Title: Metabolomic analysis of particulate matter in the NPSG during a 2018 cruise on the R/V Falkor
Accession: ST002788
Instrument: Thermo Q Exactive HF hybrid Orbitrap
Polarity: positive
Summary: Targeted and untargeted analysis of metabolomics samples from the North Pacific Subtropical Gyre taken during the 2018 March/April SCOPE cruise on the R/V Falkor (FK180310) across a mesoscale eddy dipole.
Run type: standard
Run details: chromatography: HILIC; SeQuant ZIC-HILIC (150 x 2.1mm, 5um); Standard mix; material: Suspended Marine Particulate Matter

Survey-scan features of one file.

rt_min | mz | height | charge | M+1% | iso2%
18.57 | 244.191 | 3.7e4 | - | - | -
18.57 | 605.893 | 3.6e4 | - | - | -
18.57 | 192.954 | 3.5e4 | - | - | -
18.57 | 98.991 | 3.5e4 | - | - | -
18.57 | 649.883 | 3.3e4 | - | - | -
18.57 | 253.180 | 3.0e4 | - | - | -
18.57 | 220.118 | 3.0e4 | - | - | -
18.57 | 416.979 | 2.9e4 | - | - | -
18.57 | 364.233 | 2.9e4 | - | - | -
18.57 | 161.013 | 2.7e4 | - | - | -
18.57 | 157.122 | 2.6e4 | - | - | -
18.57 | 90.056 | 2.5e4 | - | - | -
18.58 | 105.066 | 3.2e4 | - | - | -
18.58 | 316.000 | 2.6e4 | - | - | -
18.58 | 178.023 | 2.3e4 | - | - | -
18.58 | 648.886 | 2.3e4 | - | - | -
18.60 | 258.134 | 2.7e4 | - | - | -
18.61 | 140.107 | 2.5e4 | - | - | -
18.61 | 146.081 | 2.2e4 | - | - | -
18.61 | 222.953 | 2.1e4 | - | - | -
18.63 | 180.102 | 2.9e4 | - | - | -
18.64 | 167.143 | 3.1e4 | - | - | -
18.64 | 102.029 | 2.8e4 | - | - | -
18.66 | 152.107 | 2.9e4 | - | - | -
18.66 | 123.111 | 2.9e4 | - | - | -
18.66 | 147.117 | 2.1e4 | - | - | -
18.67 | 171.959 | 3.1e4 | - | - | -
18.67 | 165.128 | 2.5e4 | - | - | -
18.69 | 95.050 | 9.0e4 | - | - | -
18.69 | 240.986 | 3.2e4 | - | - | -
18.69 | 83.086 | 3.1e4 | - | - | -
18.69 | 98.097 | 2.9e4 | - | - | -
18.69 | 106.038 | 2.9e4 | - | - | -
18.69 | 239.164 | 2.6e4 | - | - | -
18.69 | 222.149 | 2.5e4 | - | - | -
18.71 | 307.956 | 2.3e4 | - | - | -
18.71 | 137.133 | 2.1e4 | - | - | -
18.72 | 496.918 | 3.6e4 | - | - | -
18.72 | 151.097 | 3.2e4 | - | - | -
18.72 | 172.097 | 3.1e4 | - | - | -
18.72 | 105.034 | 3.1e4 | - | - | -
18.72 | 202.108 | 2.1e4 | - | - | -
18.74 | 129.066 | 2.7e4 | - | - | -
18.75 | 165.064 | 5.3e4 | - | - | -
18.77 | 112.084 | 3.1e4 | - | - | -
18.77 | 237.954 | 2.4e4 | - | - | -
18.78 | 99.532 | 4.5e4 | - | - | -
18.80 | 135.102 | 5.4e4 | - | - | -
18.80 | 178.123 | 3.5e4 | - | - | -
18.80 | 289.984 | 3.1e4 | - | - | -
18.80 | 122.060 | 2.8e4 | - | - | -
18.80 | 229.107 | 2.5e4 | - | - | -
18.80 | 145.028 | 2.4e4 | - | - | -
18.80 | 241.107 | 2.2e4 | - | - | -
18.81 | 119.126 | 3.4e4 | - | - | -
18.86 | 350.217 | 3.7e4 | - | - | -
18.86 | 122.547 | 3.4e4 | - | - | -
18.86 | 187.144 | 3.3e4 | - | - | -
18.86 | 183.036 | 3.0e4 | - | - | -
18.86 | 147.117 | 2.7e4 | - | - | -
18.86 | 354.978 | 2.4e4 | - | - | -
18.86 | 65.012 | 2.4e4 | - | - | -
18.86 | 90.055 | 2.3e4 | - | - | -
18.86 | 84.081 | 2.3e4 | - | - | -
18.87 | 224.987 | 3.1e4 | - | - | -
18.87 | 303.959 | 2.9e4 | - | - | -
18.87 | 227.262 | 2.8e4 | - | - | -
18.87 | 107.050 | 2.5e4 | - | - | -
18.87 | 364.233 | 2.4e4 | - | - | -
18.89 | 228.123 | 3.6e4 | - | - | -
18.89 | 301.165 | 3.4e4 | - | - | -
18.89 | 102.029 | 3.2e4 | - | - | -
18.89 | 177.091 | 3.2e4 | - | - | -
18.89 | 83.050 | 3.1e4 | - | - | -
18.89 | 603.893 | 2.8e4 | - | - | -
18.89 | 186.185 | 2.8e4 | - | - | -
18.89 | 648.885 | 2.4e4 | - | - | -
18.89 | 280.175 | 2.2e4 | - | - | -
18.90 | 92.071 | 2.5e4 | - | - | -
18.90 | 118.986 | 2.2e4 | - | - | -
18.92 | 173.117 | 2.9e4 | - | - | -
18.92 | 500.949 | 2.8e4 | - | - | -
18.92 | 145.028 | 2.3e4 | - | - | -
18.92 | 315.999 | 2.3e4 | - | - | -
18.93 | 285.170 | 3.8e4 | - | - | -
18.93 | 132.066 | 2.7e4 | - | - | -
18.96 | 123.117 | 7.9e4 | - | - | -
18.96 | 216.969 | 3.3e4 | - | - | -
18.96 | 211.169 | 2.7e4 | - | - | -
18.96 | 115.964 | 2.3e4 | - | - | -
18.98 | 165.114 | 3.4e4 | - | - | -
18.98 | 99.092 | 3.3e4 | - | - | -
18.98 | 105.034 | 2.9e4 | - | - | -
18.98 | 157.122 | 2.4e4 | - | - | -
18.98 | 207.073 | 2.3e4 | - | - | -
19.00 | 142.123 | 3.7e4 | - | - | -
19.00 | 123.394 | 3.2e4 | - | - | -
19.00 | 180.102 | 3.0e4 | - | - | -
19.00 | 85.065 | 3.0e4 | - | - | -
19.00 | 169.134 | 2.9e4 | - | - | -
19.00 | 284.295 | 2.8e4 | - | - | -
19.00 | 192.954 | 2.6e4 | - | - | -
19.00 | 191.957 | 2.6e4 | - | - | -
19.01 | 98.069 | 2.5e4 | - | - | -
19.01 | 320.170 | 2.5e4 | - | - | -
19.03 | 542.940 | 2.8e4 | - | - | -
19.03 | 239.164 | 2.5e4 | - | - | -
19.04 | 202.180 | 2.9e4 | - | - | -
19.04 | 122.060 | 2.6e4 | - | - | -
19.07 | 212.128 | 3.6e4 | - | - | -
19.07 | 258.134 | 3.3e4 | - | - | -
19.07 | 648.886 | 3.1e4 | - | - | -
19.07 | 307.956 | 3.0e4 | - | - | -
19.07 | 179.143 | 2.9e4 | - | - | -
19.07 | 161.013 | 2.8e4 | - | - | -
19.07 | 84.045 | 2.7e4 | - | - | -
19.07 | 228.123 | 2.7e4 | - | - | -
19.07 | 126.091 | 2.5e4 | - | - | -
19.07 | 178.023 | 2.5e4 | - | - | -
19.09 | 100.087 | 3.5e4 | - | - | -
19.09 | 83.050 | 2.9e4 | - | - | -
19.09 | 222.149 | 2.5e4 | - | - | -
19.10 | 220.118 | 3.1e4 | - | - | -
19.10 | 278.211 | 2.3e4 | - | - | -
19.12 | 121.065 | 3.0e4 | - | - | -
19.12 | 227.262 | 2.5e4 | - | - | -
19.12 | 187.127 | 2.2e4 | - | - | -
19.13 | 72.045 | 2.8e4 | - | - | -
19.15 | 96.081 | 3.7e4 | - | - | -
19.15 | 139.087 | 3.6e4 | - | - | -
19.15 | 172.153 | 3.5e4 | - | - | -
19.15 | 328.978 | 3.2e4 | - | - | -
19.15 | 112.087 | 2.9e4 | - | - | -
19.16 | 234.185 | 3.9e4 | - | - | -
19.16 | 99.092 | 3.0e4 | - | - | -
19.16 | 96.056 | 2.9e4 | - | - | -
19.16 | 137.060 | 2.8e4 | - | - | -
19.16 | 207.073 | 2.8e4 | - | - | -
19.16 | 128.082 | 2.6e4 | - | - | -
19.19 | 123.111 | 3.9e4 | - | - | -
19.19 | 315.999 | 2.9e4 | - | - | -
19.21 | 65.012 | 2.8e4 | - | - | -
19.22 | 398.968 | 3.7e4 | - | - | -
19.22 | 126.091 | 2.7e4 | - | - | -
19.24 | 165.113 | 3.6e4 | - | - | -
19.24 | 132.066 | 3.3e4 | - | - | -
19.24 | 146.081 | 2.7e4 | - | - | -
19.25 | 185.154 | 3.5e4 | - | - | -
19.25 | 149.133 | 3.0e4 | - | - | -
19.25 | 140.067 | 2.7e4 | - | - | -
19.27 | 128.107 | 3.2e4 | - | - | -
19.27 | 307.956 | 2.5e4 | - | - | -
19.29 | 145.028 | 3.3e4 | - | - | -
19.29 | 105.066 | 3.1e4 | - | - | -
19.29 | 83.086 | 2.7e4 | - | - | -
19.29 | 105.034 | 2.6e4 | - | - | -
19.30 | 244.154 | 3.7e4 | - | - | -
19.30 | 284.295 | 2.6e4 | - | - | -
19.32 | 117.102 | 3.5e4 | - | - | -
19.32 | 163.112 | 3.3e4 | - | - | -
19.32 | 165.128 | 2.9e4 | - | - | -
19.32 | 210.058 | 2.6e4 | - | - | -
19.32 | 269.175 | 2.4e4 | - | - | -
19.33 | 108.081 | 3.0e4 | - | - | -
19.33 | 269.138 | 2.9e4 | - | - | -
19.33 | 220.118 | 2.8e4 | - | - | -
19.33 | 98.069 | 2.4e4 | - | - | -
19.35 | 270.279 | 3.6e4 | - | - | -
19.35 | 167.143 | 2.7e4 | - | - | -
19.35 | 524.897 | 2.3e4 | - | - | -
19.36 | 112.087 | 3.3e4 | - | - | -
19.36 | 309.041 | 2.7e4 | - | - | -
19.36 | 140.107 | 2.5e4 | - | - | -
19.36 | 225.149 | 2.4e4 | - | - | -
19.36 | 285.030 | 2.1e4 | - | - | -
19.38 | 122.969 | 5.2e4 | - | - | -
19.38 | 103.087 | 3.5e4 | - | - | -
19.38 | 102.029 | 3.1e4 | - | - | -
19.38 | 157.122 | 3.0e4 | - | - | -
19.38 | 173.117 | 2.4e4 | - | - | -
19.38 | 149.082 | 2.4e4 | - | - | -
19.39 | 123.111 | 4.0e4 | - | - | -
19.41 | 166.098 | 3.0e4 | - | - | -
19.41 | 60.064 | 2.9e4 | - | - | -
19.41 | 135.066 | 2.5e4 | - | - | -
19.42 | 165.064 | 5.3e4 | - | - | -
19.42 | 215.972 | 3.5e4 | - | - | -
19.42 | 122.547 | 3.4e4 | - | - | -
19.42 | 169.134 | 3.2e4 | - | - | -
19.42 | 178.123 | 2.5e4 | - | - | -
19.44 | 114.055 | 2.8e4 | - | - | -
19.45 | 151.148 | 3.7e4 | - | - | -
19.45 | 129.066 | 3.3e4 | - | - | -
19.45 | 207.138 | 2.6e4 | - | - | -
19.45 | 139.087 | 2.5e4 | - | - | -
19.47 | 187.144 | 3.7e4 | - | - | -
19.47 | 224.988 | 3.4e4 | - | - | -
19.47 | 525.894 | 2.4e4 | - | - | -
19.47 | 350.217 | 2.4e4 | - | - | -
19.47 | 144.102 | 2.4e4 | - | - | -
